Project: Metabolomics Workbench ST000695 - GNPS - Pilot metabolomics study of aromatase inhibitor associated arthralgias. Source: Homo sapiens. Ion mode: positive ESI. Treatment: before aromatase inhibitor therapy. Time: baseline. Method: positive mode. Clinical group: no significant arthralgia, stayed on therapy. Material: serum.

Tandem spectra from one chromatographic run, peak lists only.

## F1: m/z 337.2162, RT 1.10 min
mz: [337.2137, 279.0911, 59.0626, 216.9503, 234.9623, 174.9222, 133.0639, 201.0476, 200.9458, 109.1024, 156.9286, 277.0237, 256.9618]
intensity: [1000, 283, 218, 173, 135, 117, 111, 63, 42, 41, 18, 16, 16]

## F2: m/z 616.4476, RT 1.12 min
mz: [616.4515, 599.4344, 607.9339, 557.1676, 459.2740, 607.9594, 159.1369, 498.1441, 279.1802, 89.0634, 337.2281, 500.2502, 141.1689, 177.1116, 203.1667, 147.0981, 133.0913, 221.1321]
intensity: [1000, 108, 66, 66, 35, 24, 22, 22, 21, 21, 21, 18, 17, 16, 16, 16, 15, 12]

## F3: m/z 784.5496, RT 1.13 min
mz: [784.5547, 159.1355, 203.1626, 145.1257, 177.1092, 89.0607, 235.1519, 191.1315]
intensity: [1000, 45, 45, 24, 24, 13, 7, 6]

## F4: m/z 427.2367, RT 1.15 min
mz: [427.2346, 59.0629, 410.2820, 119.0915, 101.0590, 89.0737, 418.8263, 89.0624, 262.9796, 199.1307, 147.0975]
intensity: [1000, 259, 152, 35, 31, 22, 16, 15, 13, 11, 10]

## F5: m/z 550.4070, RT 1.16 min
mz: [550.4110, 541.8904, 399.1861, 533.2383, 505.2301, 119.0502, 159.1398, 203.1626, 59.0491, 161.1167, 173.1524, 265.1159, 205.1431, 195.0363, 548.6091, 542.4022, 133.0838, 265.1010]
intensity: [1000, 276, 172, 155, 111, 85, 54, 50, 38, 36, 28, 23, 20, 20, 17, 16, 12, 12]

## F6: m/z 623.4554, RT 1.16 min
mz: [623.4590, 614.9339, 285.7190, 89.0593, 59.0547, 159.1402, 203.1619, 407.2914, 292.7153, 115.1159, 145.1161, 87.0856, 184.0706, 578.2934, 484.3741, 103.0743, 145.0880, 300.7207]
intensity: [1000, 142, 57, 42, 38, 38, 29, 27, 23, 22, 20, 19, 18, 16, 15, 14, 12, 12]

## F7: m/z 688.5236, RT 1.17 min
mz: [688.5164, 274.2730, 494.3266, 671.4884, 476.3202, 173.1508, 217.1786, 653.2953, 159.1342, 115.1097, 103.0753, 219.1483, 59.0509, 333.2849, 671.3162, 653.3143]
intensity: [1000, 259, 139, 35, 27, 22, 21, 19, 12, 11, 9, 9, 9, 8, 8, 8]

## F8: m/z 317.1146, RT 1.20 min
mz: [317.1147, 256.9655, 300.2624, 196.9463, 274.9714, 282.2572, 264.2335, 136.9354, 282.2408, 282.2744, 85.1025, 274.9837, 264.2576, 246.2310, 95.0854, 98.9754, 196.9165]
intensity: [1000, 181, 159, 95, 85, 85, 43, 42, 30, 22, 16, 15, 14, 14, 9, 7, 6]

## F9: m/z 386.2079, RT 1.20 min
mz: [313.1193, 219.1370, 369.1865, 173.1327, 159.0797, 386.2096, 119.0850, 201.1292, 215.1440, 281.1706, 223.0962, 209.1695, 187.1097, 323.2171, 133.0641, 369.3417, 351.1935, 179.1077]
intensity: [1000, 818, 493, 470, 439, 431, 392, 249, 228, 150, 137, 132, 97, 82, 80, 78, 76, 75]

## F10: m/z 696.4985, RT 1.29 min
mz: [696.4996, 195.0390, 687.9883, 191.1344, 159.1379, 253.0831, 133.0880, 89.0593, 593.0973, 145.1293]
intensity: [1000, 74, 42, 29, 27, 25, 24, 15, 13, 6]

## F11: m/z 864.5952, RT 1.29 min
mz: [864.6056, 679.3994, 566.3221, 482.3370, 133.0912, 466.1929, 177.1092]
intensity: [1000, 146, 119, 37, 26, 24, 15]

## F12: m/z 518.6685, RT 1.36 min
mz: [516.3094, 184.0726, 104.1049, 457.2256, 473.2755, 86.1002, 415.2126, 459.2477]
intensity: [1000, 477, 321, 279, 213, 151, 133, 105]

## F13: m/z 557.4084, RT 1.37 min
mz: [557.4130, 548.9008, 522.4221, 184.0712, 540.4250, 147.1031, 548.8133, 540.3424, 504.4294, 283.1757, 522.4326, 103.0746, 408.3278, 101.0968, 161.1177, 159.1478, 143.1216, 261.2180]
intensity: [1000, 453, 283, 157, 124, 98, 83, 82, 80, 80, 54, 48, 48, 48, 45, 45, 42, 38]

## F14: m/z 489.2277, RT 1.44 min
mz: [489.2282, 59.0629, 133.0645, 249.1253, 134.0667, 250.1167, 472.2677, 119.0881, 249.1059, 472.2915, 392.3639, 369.1740, 276.1755, 416.2040, 416.2357]
intensity: [1000, 437, 52, 44, 41, 37, 34, 34, 31, 30, 27, 17, 15, 14, 14]

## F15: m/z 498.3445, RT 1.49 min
mz: [498.3469, 184.0734, 185.0767, 186.0781, 480.3360, 481.3773, 327.2044, 124.9996, 86.0969]
intensity: [1000, 415, 197, 157, 45, 30, 19, 18, 15]

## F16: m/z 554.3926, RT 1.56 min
mz: [496.3388, 184.0730, 554.3921, 478.3287]
intensity: [1000, 440, 113, 37]

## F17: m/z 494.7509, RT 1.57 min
mz: [184.0769, 477.3070, 476.3214, 104.1117, 195.0350, 476.3307, 104.1037, 195.0420]
intensity: [1000, 550, 317, 148, 135, 127, 89, 81]

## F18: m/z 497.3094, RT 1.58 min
mz: [184.0732, 185.0760, 479.3334, 104.1073, 124.9993]
intensity: [1000, 277, 162, 50, 45]

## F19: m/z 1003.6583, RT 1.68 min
mz: [1003.6591, 992.6724, 991.6730, 496.3393, 993.6851, 497.3485, 518.3110, 991.6318, 519.3265, 496.3176, 749.2763, 184.0732, 992.6361, 459.2502, 992.7333, 518.3342, 478.3152, 754.9901]
intensity: [1000, 80, 66, 58, 42, 25, 21, 18, 17, 13, 12, 10, 9, 8, 8, 8, 7, 7]

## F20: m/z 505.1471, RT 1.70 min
mz: [364.3032, 184.0710, 496.3293, 444.9798, 364.2737, 496.3502, 195.0387, 62.0654]
intensity: [1000, 711, 667, 632, 571, 500, 209, 177]

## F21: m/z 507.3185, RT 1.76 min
mz: [496.3380, 459.2463, 478.3257, 184.0733, 104.1070, 498.3193, 462.2876, 480.2866, 313.2752, 497.3442, 195.0376, 146.9804]
intensity: [1000, 386, 232, 219, 144, 67, 67, 53, 52, 46, 45, 36]

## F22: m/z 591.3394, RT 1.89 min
mz: [591.3471, 533.3501, 59.0622, 311.0018, 195.0352, 492.2307, 397.2715, 533.3351, 573.3683, 269.9779, 184.0709, 574.3352, 533.3038, 494.4391]
intensity: [1000, 154, 141, 87, 69, 58, 42, 40, 38, 35, 14, 13, 12, 12]

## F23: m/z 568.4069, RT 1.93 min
mz: [510.3553, 184.0727, 523.3589, 568.4120, 492.3395]
intensity: [1000, 315, 136, 116, 39]

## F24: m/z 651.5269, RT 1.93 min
mz: [651.5270, 59.0620, 631.4091, 195.0424, 325.2138, 467.1737, 184.0734, 485.2548, 634.3792, 373.1851, 349.1932, 634.4058, 616.4374, 505.3465, 195.0315, 457.3319]
intensity: [1000, 154, 63, 58, 43, 39, 34, 32, 27, 21, 20, 18, 18, 16, 10, 8]

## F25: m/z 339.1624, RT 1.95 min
mz: [339.1640, 172.9919, 187.0056, 201.0261, 158.9743, 158.9935, 199.0025, 59.0639, 98.9763, 213.0215, 337.1557, 152.9994, 241.0554, 167.0161, 184.9891, 124.9673, 142.9761, 223.0807]
intensity: [1000, 141, 129, 105, 87, 87, 69, 68, 66, 61, 59, 58, 53, 51, 50, 49, 47, 44]

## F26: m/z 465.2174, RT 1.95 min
mz: [235.1476, 331.1469, 220.1242, 237.1648, 465.2210, 281.1083, 119.0856, 223.1473, 197.0703, 313.1359, 225.0697, 209.1359, 299.1285, 433.1425, 236.1535, 131.0848, 377.0897, 409.1154]
intensity: [1000, 816, 421, 295, 278, 149, 145, 130, 120, 118, 117, 91, 63, 48, 46, 45, 45, 44]

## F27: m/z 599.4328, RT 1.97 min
mz: [319.1950, 599.4357, 337.2054]
intensity: [1000, 546, 151]

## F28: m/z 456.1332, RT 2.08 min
mz: [456.1355, 399.0793, 415.1133, 433.1221, 443.1166, 299.0244, 369.0634, 417.0916, 359.0545, 340.7186]
intensity: [1000, 849, 340, 280, 212, 111, 74, 47, 42, 34]

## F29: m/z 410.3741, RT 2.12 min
mz: [410.3733, 149.0233, 59.0629, 393.2327, 279.1566, 167.0355, 115.0752, 261.1568, 113.1320, 375.2398, 57.0718, 233.1539, 71.0864, 309.2118, 195.0457, 87.0482, 392.1880, 121.0278]
intensity: [1000, 501, 435, 222, 71, 70, 55, 44, 43, 34, 26, 25, 23, 18, 18, 17, 16, 16]

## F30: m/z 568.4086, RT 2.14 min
mz: [510.3544, 184.0747, 568.4075, 492.3450, 104.1077]
intensity: [1000, 140, 104, 68, 33]

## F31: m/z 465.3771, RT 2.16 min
mz: [259.0266, 448.2432, 465.3713, 345.2068, 195.0393, 283.1757, 311.3242, 235.1701, 133.0879, 213.0483, 448.2206, 392.1724, 59.0639, 237.1644]
intensity: [1000, 976, 951, 745, 560, 405, 389, 246, 185, 176, 170, 119, 92, 62]

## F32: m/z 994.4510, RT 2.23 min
mz: [489.2173, 994.4491, 433.1541, 506.2447, 377.0927, 865.3033, 977.4168, 921.3663, 321.0284]
intensity: [1000, 344, 303, 299, 211, 84, 54, 44, 30]

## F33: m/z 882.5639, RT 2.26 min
mz: [394.3522, 377.3256, 195.1230, 882.5674, 532.2812, 533.2801, 550.3053]
intensity: [1000, 673, 368, 135, 79, 72, 65]

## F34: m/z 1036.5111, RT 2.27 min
mz: [531.2756, 548.2983, 1036.5095, 397.2025, 119.0858, 411.1804]
intensity: [1000, 404, 291, 64, 38, 35]

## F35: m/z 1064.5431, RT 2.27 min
mz: [576.3329, 531.2751, 1064.5433, 552.4396, 807.6727, 551.4259, 808.6786, 397.2063]
intensity: [1000, 271, 90, 82, 78, 62, 59, 53]

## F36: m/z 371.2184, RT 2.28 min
mz: [313.1695, 330.1948, 371.2204, 156.9788, 354.1972, 170.9966, 195.0383, 59.0655, 185.0127, 158.9944, 173.0139, 227.1750, 139.0040, 98.9752, 199.0349, 187.0243, 116.9674, 222.8966]
intensity: [1000, 571, 548, 261, 213, 213, 188, 166, 145, 134, 131, 128, 117, 106, 100, 97, 92, 85]

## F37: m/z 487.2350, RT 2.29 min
mz: [487.2377, 281.0713, 235.1120, 217.0991, 430.0979, 151.0512, 446.1205, 427.0154, 464.1322, 300.0305, 149.0361, 179.0029, 146.8722]
intensity: [1000, 240, 228, 103, 56, 43, 43, 39, 26, 21, 18, 12, 11]

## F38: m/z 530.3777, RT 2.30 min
mz: [471.2887, 274.2755, 341.3044, 489.2249, 104.1071]
intensity: [1000, 319, 143, 84, 41]

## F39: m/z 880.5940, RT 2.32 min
mz: [531.2759, 548.3018, 880.5923, 350.3278, 397.1975, 333.2999, 546.3510, 820.5757, 119.0866, 803.3940, 411.1739, 863.6102, 818.5610, 151.0970, 263.1294]
intensity: [1000, 444, 187, 129, 101, 96, 87, 70, 67, 65, 45, 42, 41, 38, 35]

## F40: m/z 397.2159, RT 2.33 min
mz: [315.1642, 296.1960, 397.2187, 356.1873, 314.2102, 295.1961, 380.2164, 172.9921, 374.2049, 119.0860, 158.9730, 150.0272, 149.0228, 175.0060, 160.9896, 262.1518, 187.0053, 211.0850]
intensity: [1000, 424, 395, 331, 216, 189, 185, 172, 155, 153, 143, 129, 128, 93, 86, 81, 80, 68]

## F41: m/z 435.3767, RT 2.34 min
mz: [435.3770, 314.9799, 59.0639, 377.1965, 418.2176, 295.2018, 417.3262, 165.0286, 195.0332, 417.3464, 295.1879, 69.0743]
intensity: [1000, 366, 336, 267, 234, 197, 187, 177, 128, 94, 39, 19]

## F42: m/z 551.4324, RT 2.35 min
mz: [534.2934, 295.1967, 551.4354, 119.0862, 313.2057, 309.1310, 120.0908, 400.2255, 357.2843, 238.1654, 184.0761, 280.1369, 236.1515, 510.1978, 491.2121, 414.2081, 237.1558, 237.1698]
intensity: [1000, 645, 460, 230, 156, 108, 96, 73, 69, 66, 62, 61, 60, 55, 54, 50, 47, 44]

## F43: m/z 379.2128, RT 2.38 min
mz: [362.2531, 326.2422, 149.0224, 344.2467, 249.0489, 326.2270, 319.1916, 258.9559, 214.9537, 217.0152, 233.1947, 195.0318, 249.0637, 215.1802, 280.2213, 109.1081, 251.1945, 93.0779]
intensity: [1000, 737, 466, 434, 395, 374, 337, 337, 331, 314, 232, 138, 123, 108, 103, 103, 98, 95]

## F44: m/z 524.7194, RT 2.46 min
mz: [506.3615, 184.0736, 104.1080, 341.3069, 125.0004, 522.6949, 86.0981, 258.1113, 447.2881, 166.0632, 60.0836]
intensity: [1000, 968, 305, 181, 130, 99, 84, 80, 73, 50, 30]

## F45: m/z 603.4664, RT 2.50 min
mz: [321.2106, 603.4670, 339.2206]
intensity: [1000, 677, 173]

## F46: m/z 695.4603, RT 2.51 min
mz: [554.3411, 695.4580, 104.1088, 554.8260, 262.0742, 412.0404, 605.1848, 217.0238, 580.5280, 561.1732, 203.0083]
intensity: [1000, 426, 90, 73, 68, 63, 46, 45, 45, 37, 31]

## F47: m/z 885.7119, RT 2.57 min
mz: [603.4663, 321.2117, 885.7150, 339.2196, 524.3734]
intensity: [1000, 482, 156, 105, 53]

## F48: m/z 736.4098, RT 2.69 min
mz: [736.4108, 100.1128, 83.0864, 706.2797, 637.3018]
intensity: [1000, 110, 9, 8, 6]

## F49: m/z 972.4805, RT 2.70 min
mz: [637.3074, 654.3340, 581.2446, 972.4872, 638.3130]
intensity: [1000, 258, 163, 156, 36]

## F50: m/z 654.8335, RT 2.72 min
mz: [637.3051, 581.2427, 638.3108, 525.1817, 582.2479, 393.0884, 337.0251, 526.1860, 469.1195]
intensity: [1000, 735, 610, 245, 232, 87, 87, 55, 49]

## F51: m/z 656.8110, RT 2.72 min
mz: [639.3126, 583.2485, 637.3036, 640.3151, 581.2427, 582.2484, 527.1870, 656.8098, 638.3113, 526.1894, 584.2516, 525.1788, 654.3319]
intensity: [1000, 400, 283, 130, 108, 100, 81, 61, 48, 43, 39, 34, 33]

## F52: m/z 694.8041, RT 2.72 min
mz: [637.3123, 694.8079, 581.2397, 59.0631, 686.2891, 579.5321, 656.2750, 677.4017, 525.1816, 665.2852, 656.2931, 469.1194, 579.5605, 565.2825, 239.0462]
intensity: [1000, 782, 639, 593, 474, 455, 228, 218, 176, 144, 121, 61, 42, 33, 32]

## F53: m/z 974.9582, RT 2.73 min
mz: [637.3044, 659.2877, 974.9614, 638.3053, 639.3120, 654.3330, 581.2427, 640.3164, 655.3351, 966.4507, 656.3356, 641.3199, 525.1821, 582.2567]
intensity: [1000, 713, 615, 208, 171, 164, 158, 75, 61, 49, 46, 37, 31, 31]

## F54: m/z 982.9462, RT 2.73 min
mz: [637.3090, 675.2641, 982.9501, 654.3358, 581.2468, 638.3094, 676.2625]
intensity: [1000, 993, 375, 238, 177, 74, 39]

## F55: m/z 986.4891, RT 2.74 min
mz: [637.3055, 682.3616, 986.4980, 654.3302, 581.2438, 659.2886, 675.2623, 676.2626, 638.3103, 683.3711]
intensity: [1000, 910, 221, 182, 172, 55, 52, 51, 42, 33]

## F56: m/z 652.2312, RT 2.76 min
mz: [635.2905, 579.2241]
intensity: [1000, 48]

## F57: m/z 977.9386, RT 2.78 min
mz: [659.2889, 977.9448, 660.2936, 696.3630, 695.3660, 659.7938, 637.3099, 676.2690]
intensity: [1000, 945, 422, 95, 72, 63, 49, 36]

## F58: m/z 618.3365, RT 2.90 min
mz: [531.2793, 618.3429, 263.1289, 119.0850, 119.0948, 411.1740, 397.1907, 88.0818, 531.3204, 88.0741]
intensity: [1000, 849, 186, 123, 75, 75, 72, 63, 42, 39]

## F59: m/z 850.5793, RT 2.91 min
mz: [531.2748, 397.2052, 850.5847, 548.2963, 119.0845, 320.3152, 263.1278, 303.2889, 307.1224]
intensity: [1000, 129, 122, 100, 78, 73, 52, 44, 31]

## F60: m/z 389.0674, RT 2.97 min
mz: [195.0358, 116.9680, 371.0543, 389.0661, 134.9792]
intensity: [1000, 260, 235, 99, 37]

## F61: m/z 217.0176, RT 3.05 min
mz: [217.0172, 155.0697, 173.0816, 175.9845, 98.9757, 55.0570, 111.0441, 157.9731, 133.9720, 115.9653, 83.0488, 200.1787, 101.0647, 158.0100, 199.0952, 116.9678, 157.0116, 54.9876]
intensity: [1000, 330, 256, 130, 102, 101, 73, 73, 72, 52, 51, 41, 31, 28, 25, 23, 21, 19]

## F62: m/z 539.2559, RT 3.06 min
mz: [539.2587, 521.3681, 159.0808, 184.0730, 253.1232, 483.1509, 483.1950, 479.1751, 175.0178, 231.0772, 141.0744, 300.0606, 522.3349, 185.0735, 479.2030, 131.0496, 104.1098, 287.1369]
intensity: [1000, 223, 215, 171, 129, 125, 97, 92, 86, 67, 62, 44, 43, 43, 41, 36, 32, 32]

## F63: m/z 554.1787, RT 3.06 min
mz: [371.1021, 355.0698, 266.9993, 281.0503, 223.0626, 554.1741, 207.0335, 297.0769, 537.1384, 420.1864, 285.0025, 519.1296, 225.0443]
intensity: [1000, 617, 227, 222, 200, 182, 88, 63, 54, 46, 45, 35, 32]

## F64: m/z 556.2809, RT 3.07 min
mz: [539.2549, 373.1014, 357.0688, 556.2729, 159.0793, 371.1000, 483.1892, 355.0696, 372.1006, 223.0632, 281.0511, 225.0583, 175.0144, 356.0676, 283.0530, 268.9920, 266.9992, 231.0792]
intensity: [1000, 409, 322, 237, 184, 173, 118, 116, 106, 98, 80, 78, 77, 66, 64, 61, 43, 41]

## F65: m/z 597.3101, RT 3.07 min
mz: [597.3095, 562.4902, 59.0629, 404.3496, 455.1327, 537.2903, 580.5113, 579.4935, 537.2691, 544.4824, 580.3818, 281.2555, 263.2340, 526.4734, 404.3706, 299.2617]
intensity: [1000, 240, 108, 69, 58, 43, 36, 36, 35, 33, 22, 15, 15, 14, 12, 10]

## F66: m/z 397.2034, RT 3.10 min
mz: [397.2068, 119.0856, 277.0282, 150.0265, 149.0219, 256.9659, 379.3009, 274.9665, 263.1267, 380.2202, 337.0913, 380.2012, 199.1081, 216.9548, 256.9779, 276.9341, 133.0668, 262.1512]
intensity: [1000, 727, 232, 205, 202, 183, 161, 104, 91, 87, 85, 84, 82, 68, 66, 66, 55, 54]

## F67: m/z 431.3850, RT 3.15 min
mz: [431.3864, 195.0373, 237.0836, 244.1928, 209.1790, 163.1497, 211.1676, 173.1292, 227.1589, 107.0854, 134.9725, 226.1783, 156.1418, 193.1608, 116.9677, 312.2950, 147.1191, 244.1810]
intensity: [1000, 330, 298, 158, 120, 84, 81, 73, 63, 52, 48, 42, 39, 39, 37, 37, 34, 32]

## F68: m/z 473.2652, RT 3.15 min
mz: [473.2650, 59.0632, 195.0341, 279.1005, 88.0765]
intensity: [1000, 157, 31, 31, 5]

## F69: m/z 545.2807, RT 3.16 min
mz: [435.1718, 545.2759, 229.0053, 183.0440, 379.1122, 165.0294]
intensity: [1000, 400, 315, 123, 120, 62]

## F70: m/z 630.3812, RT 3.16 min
mz: [630.3793, 531.2757, 100.1118, 613.4116, 119.0906, 518.9799, 133.0640, 397.1931, 307.1098, 613.4301, 263.1268, 133.0829, 235.1466]
intensity: [1000, 742, 286, 116, 106, 83, 49, 48, 32, 30, 29, 28, 28]

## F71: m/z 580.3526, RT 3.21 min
mz: [195.0360, 580.3577, 562.4901, 539.2086, 520.2643, 539.2406, 116.9699, 535.2184, 535.3639, 545.3527, 535.2726, 538.2197, 522.3681, 563.3430, 134.9778, 539.2205]
intensity: [1000, 518, 99, 82, 77, 70, 56, 54, 54, 49, 48, 42, 36, 31, 30, 30]

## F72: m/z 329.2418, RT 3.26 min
mz: [329.2456, 312.2946, 57.0727, 98.9864]
intensity: [1000, 195, 52, 28]

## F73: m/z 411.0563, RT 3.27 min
mz: [217.0177, 351.3106, 411.0521, 195.0327, 149.0216]
intensity: [1000, 404, 243, 54, 50]

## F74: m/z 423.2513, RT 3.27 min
mz: [341.1970, 382.2250, 359.2064, 170.9939, 423.2484, 185.0112, 156.9802, 173.0077, 400.2357, 223.1052, 405.2167, 149.0288, 255.0910, 382.2463, 153.0257, 158.9915, 406.3606, 187.0256]
intensity: [1000, 341, 207, 163, 160, 148, 124, 80, 64, 63, 62, 56, 49, 49, 49, 42, 40, 36]
